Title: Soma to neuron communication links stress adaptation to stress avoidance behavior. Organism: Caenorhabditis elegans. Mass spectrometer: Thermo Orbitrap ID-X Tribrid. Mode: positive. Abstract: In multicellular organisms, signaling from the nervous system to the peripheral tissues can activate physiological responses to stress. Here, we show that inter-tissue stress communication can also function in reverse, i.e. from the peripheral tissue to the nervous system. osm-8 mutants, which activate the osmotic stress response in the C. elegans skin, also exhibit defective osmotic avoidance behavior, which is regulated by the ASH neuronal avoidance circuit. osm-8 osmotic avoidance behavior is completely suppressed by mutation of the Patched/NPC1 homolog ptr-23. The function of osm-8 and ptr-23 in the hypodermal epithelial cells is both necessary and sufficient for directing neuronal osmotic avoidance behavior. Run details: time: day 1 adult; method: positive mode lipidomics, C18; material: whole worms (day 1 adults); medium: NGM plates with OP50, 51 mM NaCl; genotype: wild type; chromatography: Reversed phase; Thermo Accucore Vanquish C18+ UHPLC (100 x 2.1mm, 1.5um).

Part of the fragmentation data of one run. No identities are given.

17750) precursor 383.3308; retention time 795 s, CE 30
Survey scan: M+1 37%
{"mzs": [61.917, 67.057, 161.951, 163.152, 350.932, 383.332], "intensities": [19, 18, 21, 19, 20, 100]}

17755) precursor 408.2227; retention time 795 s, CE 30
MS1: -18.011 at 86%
{"mzs": [50.874, 63.786, 111.593, 165.559], "intensities": [100, 79, 88, 89]}

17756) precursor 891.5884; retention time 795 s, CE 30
{"mzs": [97.919, 139.028, 146.982, 184.074, 322.103, 626.521, 750.521, 839.467], "intensities": [48, 53, 100, 87, 49, 95, 60, 49]}

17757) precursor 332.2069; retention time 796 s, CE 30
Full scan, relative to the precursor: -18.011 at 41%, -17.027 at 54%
{"mzs": [131.828, 169.086, 215.846, 295.767], "intensities": [72, 100, 61, 60]}

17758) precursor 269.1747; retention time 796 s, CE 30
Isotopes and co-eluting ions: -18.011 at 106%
{"mzs": [55.609, 61.907, 67.219, 84.321, 150.631], "intensities": [100, 82, 70, 85, 70]}

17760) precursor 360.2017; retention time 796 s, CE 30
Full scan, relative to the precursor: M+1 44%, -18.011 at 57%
{"mzs": [215.910, 348.977, 354.614], "intensities": [87, 95, 100]}

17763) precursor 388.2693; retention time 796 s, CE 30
{"mzs": [67.002, 73.303, 78.466, 78.865, 105.573, 347.192], "intensities": [86, 81, 91, 83, 100, 95]}

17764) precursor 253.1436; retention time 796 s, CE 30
{"mzs": [54.077, 56.118, 56.784, 57.283, 81.796, 186.470], "intensities": [89, 93, 92, 84, 100, 88]}

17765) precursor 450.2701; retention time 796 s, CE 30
{"mzs": [95.085, 109.102, 116.121, 233.135, 304.076], "intensities": [100, 71, 64, 67, 66]}

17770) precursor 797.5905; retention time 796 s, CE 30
{"mzs": [86.096, 125.000, 146.981, 184.073, 504.345, 625.515, 749.511], "intensities": [4, 1, 2, 100, 2, 2, 1]}

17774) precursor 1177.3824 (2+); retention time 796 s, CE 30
{"mzs": [177.202, 184.073, 209.704, 254.147, 304.530, 324.884, 360.920, 424.762, 504.348], "intensities": [10, 100, 12, 11, 11, 12, 11, 11, 14]}

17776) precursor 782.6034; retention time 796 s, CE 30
{"mzs": [86.096, 146.982, 184.073, 218.845, 290.917, 509.361, 529.243, 577.518, 599.502, 600.506, 622.621, 723.492], "intensities": [23, 100, 94, 4, 4, 5, 5, 37, 66, 7, 4, 36]}

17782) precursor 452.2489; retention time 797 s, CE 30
{"mzs": [80.751, 95.409, 116.727, 133.087, 167.227, 184.620], "intensities": [89, 83, 100, 94, 92, 96]}

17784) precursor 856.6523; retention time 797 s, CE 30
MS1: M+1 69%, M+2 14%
{"mzs": [91.097, 168.131, 184.073, 481.080], "intensities": [9, 9, 100, 9]}

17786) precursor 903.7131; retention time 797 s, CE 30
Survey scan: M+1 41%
{"mzs": [184.073, 300.014, 301.015, 504.347, 505.346, 786.603], "intensities": [100, 10, 9, 12, 3, 9]}

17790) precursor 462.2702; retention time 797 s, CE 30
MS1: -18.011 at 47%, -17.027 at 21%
{"mzs": [62.748, 88.112, 91.348, 92.960, 141.894, 186.492, 198.309], "intensities": [81, 100, 76, 92, 88, 69, 86]}

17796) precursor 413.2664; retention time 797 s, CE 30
{"mzs": [99.727, 145.575, 220.514, 273.356, 274.832, 413.269], "intensities": [77, 73, 84, 86, 76, 100]}

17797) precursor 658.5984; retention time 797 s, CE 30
{"mzs": [89.060, 133.086, 173.081, 608.923], "intensities": [96, 100, 79, 44]}

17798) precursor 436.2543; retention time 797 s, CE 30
{"mzs": [78.341, 108.888, 149.023, 192.548], "intensities": [33, 36, 100, 32]}

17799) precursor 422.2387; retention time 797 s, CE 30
{"mzs": [70.222, 80.201, 100.892, 104.461, 117.316], "intensities": [100, 98, 89, 85, 90]}

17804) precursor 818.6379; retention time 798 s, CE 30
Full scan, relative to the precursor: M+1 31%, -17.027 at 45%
{"mzs": [91.322, 116.258, 184.073, 389.556, 621.051], "intensities": [6, 5, 100, 5, 6]}

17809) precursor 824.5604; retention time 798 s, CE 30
{"mzs": [125.000, 162.955, 184.073, 185.076], "intensities": [2, 1, 100, 1]}

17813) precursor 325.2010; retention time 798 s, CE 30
{"mzs": [60.205, 65.313, 103.266, 124.843, 137.106, 146.911, 165.254, 205.434], "intensities": [74, 95, 79, 87, 72, 69, 69, 100]}

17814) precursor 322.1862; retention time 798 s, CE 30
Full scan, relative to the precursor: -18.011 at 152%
{"mzs": [56.231, 71.599, 103.385, 227.047, 228.194], "intensities": [87, 88, 82, 91, 100]}

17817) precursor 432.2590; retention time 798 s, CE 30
{"mzs": [88.112, 165.995, 220.746, 349.964, 374.189], "intensities": [100, 65, 67, 63, 63]}

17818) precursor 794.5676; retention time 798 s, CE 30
{"mzs": [86.097, 184.073, 185.078, 361.900, 605.553, 653.559], "intensities": [4, 100, 5, 2, 9, 4]}

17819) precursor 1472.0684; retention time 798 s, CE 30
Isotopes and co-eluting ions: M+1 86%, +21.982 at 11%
{"mzs": [275.835, 306.867, 341.306, 589.518, 590.526, 601.518, 602.527, 710.264, 1181.988, 1275.017], "intensities": [7, 7, 16, 100, 16, 92, 9, 9, 8, 9]}

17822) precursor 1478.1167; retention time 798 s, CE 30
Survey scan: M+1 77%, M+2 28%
{"mzs": [184.073, 660.361, 786.603, 957.205, 968.513, 1179.849], "intensities": [100, 6, 7, 8, 6, 7]}

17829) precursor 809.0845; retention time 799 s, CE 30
{"mzs": [86.096, 95.086, 97.101, 109.101, 121.101, 135.117, 146.982, 147.985, 149.133, 184.073, 265.253, 467.253, 468.256, 504.345, 603.535, 604.537, 625.516, 626.520, 749.509, 750.511], "intensities": [22, 3, 2, 2, 2, 2, 100, 1, 1, 4, 3, 5, 1, 2, 23, 9, 55, 23, 25, 12]}

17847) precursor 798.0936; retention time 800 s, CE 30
{"mzs": [86.096, 125.000, 184.073], "intensities": [3, 2, 100]}

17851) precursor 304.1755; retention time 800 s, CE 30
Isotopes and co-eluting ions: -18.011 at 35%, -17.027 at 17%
{"mzs": [62.638, 63.716, 221.834], "intensities": [83, 78, 100]}

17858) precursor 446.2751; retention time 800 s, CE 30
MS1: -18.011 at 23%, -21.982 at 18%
{"mzs": [88.112, 208.788, 243.022, 355.860], "intensities": [100, 75, 68, 78]}

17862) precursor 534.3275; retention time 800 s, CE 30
{"mzs": [80.509, 149.436, 336.059], "intensities": [80, 100, 85]}

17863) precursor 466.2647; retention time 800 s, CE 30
{"mzs": [57.060, 93.396, 144.635, 384.529], "intensities": [86, 90, 100, 100]}

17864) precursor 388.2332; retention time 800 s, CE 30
{"mzs": [51.502, 57.802, 82.992, 88.112, 97.572, 105.488, 219.296, 229.085], "intensities": [57, 54, 49, 100, 47, 52, 49, 54]}

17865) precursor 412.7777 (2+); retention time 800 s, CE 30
{"mzs": [92.164, 92.418, 117.348, 185.078, 321.209, 367.940, 463.016, 504.347], "intensities": [58, 64, 57, 62, 100, 68, 74, 70]}

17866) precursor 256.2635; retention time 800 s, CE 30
{"mzs": [67.081, 83.402, 125.453, 166.636, 242.589, 256.263], "intensities": [20, 18, 17, 20, 22, 100]}

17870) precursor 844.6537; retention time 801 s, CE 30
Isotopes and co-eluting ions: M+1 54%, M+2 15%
{"mzs": [125.000, 184.073, 185.076, 786.601], "intensities": [1, 100, 2, 7]}

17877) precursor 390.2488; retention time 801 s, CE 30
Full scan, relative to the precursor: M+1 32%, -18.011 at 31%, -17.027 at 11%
{"mzs": [58.394, 65.053, 78.302, 102.721, 149.023, 314.274], "intensities": [12, 11, 12, 12, 100, 11]}

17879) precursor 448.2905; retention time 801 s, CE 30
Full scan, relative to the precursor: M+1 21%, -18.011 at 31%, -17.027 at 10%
{"mzs": [63.131, 85.980, 87.738, 88.112, 228.907], "intensities": [60, 56, 54, 100, 62]}

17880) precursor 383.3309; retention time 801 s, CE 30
{"mzs": [98.412, 160.188, 190.675, 287.734, 383.331], "intensities": [30, 27, 25, 25, 100]}

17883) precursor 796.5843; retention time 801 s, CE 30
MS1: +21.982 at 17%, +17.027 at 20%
{"mzs": [86.097, 95.086, 96.913, 103.906, 184.052, 184.073, 185.077, 186.077, 439.918, 627.538], "intensities": [3, 2, 2, 2, 4, 100, 16, 4, 3, 9]}

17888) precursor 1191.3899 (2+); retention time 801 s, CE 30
{"mzs": [184.074, 504.348, 625.515, 749.509, 808.589, 809.588, 848.184, 1135.958], "intensities": [100, 27, 22, 23, 44, 36, 22, 25]}

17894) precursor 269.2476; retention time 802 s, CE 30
{"mzs": [57.155, 69.689, 78.817, 107.489, 116.645, 123.080, 190.973, 219.957], "intensities": [85, 88, 100, 97, 88, 98, 96, 92]}

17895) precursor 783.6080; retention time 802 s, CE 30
{"mzs": [86.096, 146.982, 184.073, 185.077, 305.776, 599.509, 600.509, 615.537, 724.504], "intensities": [6, 24, 100, 8, 4, 5, 18, 12, 9]}

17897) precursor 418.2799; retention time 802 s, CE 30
{"mzs": [51.848, 65.452, 68.201, 88.112, 118.331, 199.328, 413.761], "intensities": [87, 85, 73, 79, 97, 87, 100]}

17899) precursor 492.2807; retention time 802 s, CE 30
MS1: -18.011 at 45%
{"mzs": [72.163, 207.791, 210.057, 344.116], "intensities": [95, 84, 80, 100]}

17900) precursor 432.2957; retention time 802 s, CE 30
{"mzs": [64.673, 88.112, 102.128, 139.426, 314.651, 335.264], "intensities": [27, 100, 37, 28, 27, 28]}

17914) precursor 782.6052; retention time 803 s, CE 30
{"mzs": [86.096, 146.982, 165.029, 184.073, 294.265, 577.519, 599.502, 603.976, 641.545, 723.496], "intensities": [10, 25, 2, 100, 2, 7, 18, 3, 5, 9]}

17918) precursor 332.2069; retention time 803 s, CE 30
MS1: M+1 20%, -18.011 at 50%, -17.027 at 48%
{"mzs": [52.301, 72.049, 74.877, 77.786, 88.113], "intensities": [73, 84, 100, 67, 78]}

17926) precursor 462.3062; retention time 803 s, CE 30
{"mzs": [67.388, 76.826, 80.687, 88.112, 107.273, 286.678, 298.837], "intensities": [40, 45, 42, 100, 38, 44, 42]}
